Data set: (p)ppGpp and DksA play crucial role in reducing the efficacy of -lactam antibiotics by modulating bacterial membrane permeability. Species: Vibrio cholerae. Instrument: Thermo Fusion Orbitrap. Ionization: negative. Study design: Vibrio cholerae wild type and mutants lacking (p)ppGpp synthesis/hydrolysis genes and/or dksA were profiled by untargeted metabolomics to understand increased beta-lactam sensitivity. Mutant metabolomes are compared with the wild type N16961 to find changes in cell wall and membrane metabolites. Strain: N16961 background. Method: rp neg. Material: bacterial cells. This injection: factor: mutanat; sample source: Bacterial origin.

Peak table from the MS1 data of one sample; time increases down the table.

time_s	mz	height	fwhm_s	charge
701	186.9824	5.7e3	16	-
701	453.1806	5.6e3	14	-
701	360.9913	5.2e3	16	-
701	286.9762	4.8e3	14	-
703	321.2202	2.2e4	7	-
703	469.1580	1.8e4	14	-
703	193.0870	1.6e4	21	-
703	424.1778	1.4e4	14	-
703	132.9424	1.4e4	66	-
703	475.1749	1.4e4	18	-
703	190.9937	1.2e4	101	-
703	127.0011	1.1e4	61	-
703	170.9874	1.1e4	97	-
703	232.9319	9.9e3	44	-
703	272.9806	9.5e3	101	-
703	826.4732	9.2e3	32	-
703	415.0011	9.2e3	60	-
703	252.9906	9.0e3	92	-
703	91.0136	8.5e3	43	-
703	148.9187	8.0e3	50	-
703	775.5404	7.1e3	12	-
703	447.0273	6.3e3	41	-
703	236.9957	6.2e3	41	-
703	144.0665	5.4e3	25	-
705	746.4523	2.8e4	20	-
705	180.9893	2.3e4	78	-
705	117.9189	2.2e4	60	-
705	114.9339	2.2e4	52	-
705	773.4710	1.7e4	25	1
705	133.9234	1.6e4	64	-
705	250.9950	1.3e4	71	-
705	368.9996	1.3e4	75	-
705	365.1406	1.3e4	23	-
705	139.0763	1.2e4	126	-
705	892.4548	1.2e4	13	-
705	224.9957	1.1e4	55	-
705	236.9993	1.1e4	29	-
705	814.4389	9.6e3	18	-
705	204.9930	9.5e3	50	-
705	212.9792	9.5e3	59	-
705	772.4544	9.0e3	21	-
705	391.2258	8.8e3	30	-
705	748.4476	8.1e3	30	-
705	696.4807	7.6e3	12	-
705	229.1082	7.5e3	44	-
705	790.4206	7.0e3	9	-
705	236.9793	6.4e3	34	-
705	835.4406	6.0e3	12	-
707	632.4299	3.2e4	16	1
707	168.9893	2.1e4	57	-
707	192.9894	1.7e4	99	-
707	118.9924	1.3e4	59	-
707	162.9987	1.3e4	98	-
707	194.9243	9.2e3	68	-
707	272.9591	8.1e3	16	-
709	886.4385	3.1e4	16	1
709	785.4591	2.9e4	21	1
709	813.4907	1.9e4	20	1
709	787.4752	1.8e4	23	1
709	735.4822	1.3e4	21	-
709	954.4258	1.0e4	16	-
709	387.1147	9.0e3	64	-
709	733.5031	8.2e3	20	-
709	145.9235	7.9e3	62	-
709	844.5119	7.1e3	18	-
709	150.9467	6.9e3	36	-
710	825.4703	3.1e4	30	-
710	128.9496	2.2e4	62	-
710	82.9540	1.8e4	34	-
710	847.4299	1.4e4	11	-
710	170.8707	1.3e4	18	-
710	102.9318	1.3e4	62	-
710	441.1268	1.2e4	16	-
710	260.9023	1.1e4	20	-
710	455.1424	1.1e4	13	-
710	150.9987	1.0e4	29	-
710	172.8679	8.1e3	30	-
712	356.9241	3.2e4	25	-
712	362.8727	2.2e4	20	-
712	148.9496	1.8e4	32	-
712	164.8361	1.6e4	16	-
712	800.4572	1.6e4	25	-
712	432.8575	9.6e3	11	-
712	99.0086	8.5e3	52	-
712	126.8809	8.3e3	13	-
712	410.1621	8.0e3	14	-
712	119.9074	7.9e3	34	-
712	201.8893	7.3e3	21	-
712	84.9510	7.3e3	30	-
712	853.4466	7.1e3	9	-
712	280.9051	7.0e3	13	-
712	192.8896	6.1e3	28	-
714	873.4909	2.8e4	25	-
714	305.9268	2.3e4	21	-
714	430.8603	2.1e4	20	-
714	797.4382	1.8e4	27	1
714	486.8818	1.5e4	16	-
714	278.9078	1.4e4	21	-
714	308.9072	1.4e4	16	-
714	418.8947	1.3e4	13	-
714	554.8695	1.3e4	18	-
714	322.8870	1.1e4	25	-
714	205.8397	1.1e4	11	-
714	396.1465	1.1e4	20	-
714	243.8900	1.1e4	13	-
714	311.8756	1.0e4	20	-
714	318.8520	1.0e4	20	-
714	872.4785	1.0e4	23	-
714	451.8624	1.0e4	12	-
714	235.8582	9.3e3	20	-
714	464.8556	9.1e3	22	-
714	154.8984	8.7e3	18	-
714	328.8896	8.6e3	27	-
714	217.8656	8.4e3	23	-
714	156.8954	7.8e3	16	-
714	320.8489	7.5e3	18	-
714	390.8744	7.4e3	25	-
714	346.8954	7.0e3	21	-
714	441.9018	6.7e3	34	-
716	457.8793	3.4e4	25	-
716	181.9174	3.0e4	30	-
716	182.8589	2.5e4	20	-
716	234.9119	2.1e4	27	-
716	187.8610	2.0e4	21	-
716	469.2843	2.0e4	18	-
716	498.8477	1.8e4	25	-
716	218.9824	1.7e4	29	-
716	519.8498	1.6e4	14	-
716	140.8678	1.5e4	18	-
716	296.8825	1.3e4	13	-
716	813.4691	1.3e4	32	-
716	233.8611	1.2e4	23	-
716	146.9008	1.1e4	20	-
716	632.8175	9.8e3	9	-
716	560.8181	9.1e3	16	-
716	207.8368	9.0e3	16	-
716	279.8668	8.7e3	18	-
716	388.8748	8.5e3	30	-
716	364.8698	7.5e3	14	-
716	700.8049	7.2e3	11	-
718	638.8345	2.6e4	18	-
718	424.9116	2.4e4	30	-
718	182.8609	2.3e4	20	-
718	190.8908	1.8e4	25	-
718	899.5063	1.6e4	23	1
718	338.8942	1.6e4	27	-
718	249.9050	1.5e4	29	-
718	216.9372	1.5e4	32	-
718	201.8481	1.5e4	14	-
718	302.8994	1.5e4	27	-
718	225.9267	1.3e4	20	-
718	189.8580	1.2e4	27	-
718	246.9366	1.1e4	30	-
718	256.8814	1.1e4	21	-
718	183.9144	9.9e3	23	-
718	515.8379	9.0e3	25	-
718	319.8897	7.6e3	20	-
718	373.9141	7.3e3	27	-
718	388.8364	6.6e3	11	-
718	500.8445	6.1e3	23	-
718	396.8771	5.5e3	9	-
718	536.8397	4.6e3	9	-
719	871.4755	2.7e4	21	-
719	156.9296	2.5e4	32	-
719	328.8807	2.0e4	21	-
719	188.8938	1.8e4	25	-
719	184.8578	1.7e4	18	-
719	456.8627	1.6e4	25	-
719	874.4943	1.6e4	21	-
719	566.8351	1.5e4	25	-
719	185.9112	1.5e4	34	-
719	330.8777	1.3e4	20	-
719	167.9316	1.1e4	27	-
719	706.8219	1.1e4	23	-
719	396.8682	1.1e4	20	-
719	286.9699	1.0e4	36	-
719	336.8946	9.7e3	27	-
719	773.4385	9.7e3	27	-
719	320.8866	9.1e3	29	-
719	322.9170	8.7e3	16	-
719	94.9249	8.4e3	52	-
719	358.8611	8.1e3	21	-
719	586.8206	7.8e3	18	-
719	284.9248	7.1e3	27	-
719	655.8244	6.9e3	13	-
719	332.8764	6.7e3	20	-
721	644.8515	1.9e4	29	-
721	385.8801	1.8e4	30	-
721	266.9103	1.8e4	29	-
721	571.2445	1.7e4	27	1
721	317.8925	1.7e4	27	-
721	593.8543	1.5e4	30	-
721	324.8689	1.4e4	20	-
721	524.8503	1.3e4	25	-
721	587.8372	1.3e4	18	-
721	268.9072	1.2e4	27	-
721	344.9115	1.2e4	37	-
721	613.2654	1.1e4	21	2
721	144.9039	1.1e4	25	-
721	321.2107	1.0e4	14	-
721	114.9896	9.5e3	21	-
721	654.8081	9.4e3	20	-
721	326.8660	9.2e3	25	-
721	290.8736	8.8e3	21	-
721	622.8569	8.6e3	25	-
721	270.9060	7.6e3	32	-
721	696.7931	7.1e3	13	-
721	609.8278	7.0e3	14	-
721	473.8527	6.7e3	25	-
721	189.9315	6.3e3	44	-
721	207.8810	5.7e3	14	-
721	159.9818	4.9e3	34	-
723	525.8666	2.2e4	27	-
723	202.9184	1.8e4	30	-
723	334.8978	1.5e4	39	-
723	370.8869	1.1e4	39	-
723	453.8675	1.1e4	25	-
723	406.8813	1.1e4	29	-
723	572.8522	1.0e4	37	-
723	112.9397	9.4e3	25	-
723	474.8692	8.3e3	23	-
723	205.8840	7.1e3	14	-
723	438.8742	7.0e3	41	-
723	454.8269	6.5e3	11	-
723	517.1977	4.7e3	11	-
725	200.9196	2.9e4	34	-
725	243.9563	2.0e4	50	-
725	436.8772	2.0e4	41	-
725	614.2735	1.9e4	20	2
725	110.9428	1.6e4	30	-
725	592.8379	1.5e4	25	-
725	276.9241	1.5e4	30	-
725	155.0097	1.4e4	85	-
725	198.9316	1.2e4	34	-
725	634.8227	1.1e4	23	-
725	404.8821	1.1e4	30	-
725	521.8548	1.1e4	25	-
725	712.8388	8.9e3	29	-
725	661.8415	7.6e3	34	-
725	509.8895	6.9e3	21	-
725	343.8945	6.8e3	44	-
725	548.8739	6.5e3	32	-
725	774.8091	6.4e3	18	-
725	114.9385	6.2e3	25	-
725	542.8568	6.0e3	27	-
725	386.8614	4.8e3	23	-
725	402.8700	4.7e3	34	-
727	394.8921	2.8e4	43	-
727	545.2290	2.3e4	29	1
727	411.8824	1.4e4	37	-
727	412.8991	1.3e4	34	-
727	311.9438	1.2e4	50	-
727	627.2815	1.1e4	20	-
727	660.8255	1.0e4	30	-
727	392.8565	9.7e3	25	-
727	352.9123	9.3e3	39	-
727	387.8769	7.3e3	29	-
727	520.8387	7.3e3	28	-
727	452.8510	7.2e3	32	-
727	506.8617	5.5e3	21	-
727	195.9391	4.6e3	16	-
728	294.9536	3.2e4	57	-
728	158.9284	1.7e4	30	-
728	492.8991	1.1e4	41	-
728	480.8865	8.9e3	34	-
728	541.8405	8.2e3	32	-
728	401.8533	6.6e3	44	-
728	296.9512	6.2e3	11	-
728	419.8754	6.0e3	20	-
728	364.9387	5.8e3	28	-
728	589.8427	5.7e3	39	-
728	546.8412	4.6e3	18	-
730	362.9411	2.8e4	48	-
730	148.9701	2.6e4	60	-
730	462.8799	2.2e4	36	-
730	402.8852	2.0e4	29	-
730	157.0117	1.9e4	66	-
730	174.0020	1.9e4	43	-
730	530.8674	1.9e4	34	-
730	323.9095	1.8e4	57	-
730	547.8576	1.4e4	30	-
730	650.8685	1.1e4	39	-
730	384.8633	1.0e4	37	-
730	170.9442	9.9e3	75	-
730	560.8865	8.9e3	37	-
730	666.8424	7.6e3	32	-
730	322.8933	7.4e3	39	-
730	459.8844	7.2e3	62	-
730	317.9515	6.3e3	44	-
730	313.8807	5.8e3	55	-
730	231.8958	5.6e3	16	-
730	146.9436	5.2e3	46	-
732	531.8837	1.9e4	44	-
732	504.8647	1.4e4	36	-
732	147.9628	1.4e4	55	-
732	240.9289	1.4e4	48	-
732	308.9164	1.3e4	46	-
732	479.8700	1.2e4	41	-
732	394.8533	1.0e4	20	-
732	391.8969	9.8e3	57	-
732	201.9061	9.5e3	39	-
732	615.8449	9.3e3	30	-
732	718.8558	7.2e3	20	-
732	650.7966	6.7e3	16	-
732	298.8875	6.7e3	25	-
732	728.8127	6.6e3	23	-
732	145.9496	6.3e3	30	-
732	254.9058	6.1e3	39	-
732	147.9700	5.3e3	57	-
732	118.9307	4.0e3	37	-
734	306.9193	3.0e4	57	-
734	463.8963	2.8e4	37	-
734	582.8810	2.2e4	37	-
734	162.9398	1.9e4	32	-
734	598.8548	1.3e4	34	-
734	296.8905	8.1e3	50	-
734	396.8912	8.0e3	36	-
734	640.8401	6.6e3	34	-
734	447.9096	6.2e3	23	-
734	239.9875	5.7e3	41	-
734	390.8809	5.7e3	39	-
734	447.9187	5.4e3	34	-
734	230.9000	5.0e3	48	-
734	469.8411	4.3e3	20	-
735	264.9346	2.2e4	37	-
735	536.8844	1.2e4	37	-
735	204.9568	1.1e4	46	-
735	228.9030	9.1e3	39	-
735	281.9248	7.2e3	34	-
735	498.9162	6.3e3	28	-
735	537.8288	6.2e3	23	-
735	246.8866	5.2e3	11	-
737	332.9222	2.0e4	36	-
737	468.8969	1.4e4	39	-
737	485.8871	9.5e3	44	-
737	328.9039	8.5e3	39	-
737	325.9065	7.6e3	53	-
737	130.9575	5.2e3	43	-
737	470.8724	3.7e3	12	-
739	578.8692	6.6e3	41	-
739	458.8685	5.2e3	39	-
739	464.8786	5.1e3	19	-
739	444.8912	5.1e3	30	-
739	475.8585	4.8e3	41	-
739	143.1076	4.3e3	46	-
741	349.9122	1.3e4	39	-
741	417.8999	9.5e3	36	-
741	510.8815	7.8e3	37	-
741	146.9828	6.5e3	28	-
741	172.9579	6.2e3	37	-
741	604.8722	6.1e3	37	-
741	222.9500	4.8e3	16	-
741	621.8622	4.7e3	34	-
741	364.8781	4.6e3	21	-
741	595.8594	4.6e3	32	-
741	324.8906	3.9e3	14	-
741	708.8274	3.4e3	18	-
741	594.8432	3.2e3	9	-
742	401.9257	2.4e4	71	-
742	154.9741	2.3e4	46	-
742	255.9220	1.4e4	59	-
742	599.8712	1.2e4	39	-
742	430.9286	8.2e3	41	-
742	376.9038	6.9e3	25	-
742	605.8884	6.6e3	41	-
742	136.8620	5.8e3	62	-
742	354.9095	5.1e3	11	-
742	566.9036	4.6e3	14	-
742	605.8161	4.5e3	27	-
742	502.8775	4.4e3	34	-
742	396.9214	4.0e3	12	-
742	501.8612	3.2e3	18	-
744	442.8940	1.4e4	28	-
744	379.9312	1.3e4	48	-
744	588.8980	9.2e3	37	-
744	418.9159	8.2e3	64	-
744	588.8263	7.2e3	23	-
744	526.8560	5.1e3	12	-
744	434.8900	4.7e3	12	-
744	421.8837	3.7e3	14	-
744	192.9496	3.0e3	23	-
746	469.9131	1.7e4	57	-
746	520.9105	1.7e4	48	-
746	374.9067	1.6e4	52	-
746	400.9096	1.5e4	37	-
746	173.5506	6.4e3	16	-
746	527.8718	5.6e3	41	-
746	547.9576	3.2e3	27	-
748	452.9230	3.0e4	48	-
748	154.8983	3.9e3	18	-
750	280.9383	1.4e4	43	-
750	244.9717	6.8e3	34	-
750	408.8872	5.4e3	30	-
750	232.9446	5.0e3	23	-
750	367.9067	4.2e3	84	-
750	111.0086	3.5e3	25	-
751	553.8746	6.7e3	48	-
751	430.0118	6.4e3	39	-
751	366.9024	5.8e3	32	-
751	90.7729	4.8e3	48	-
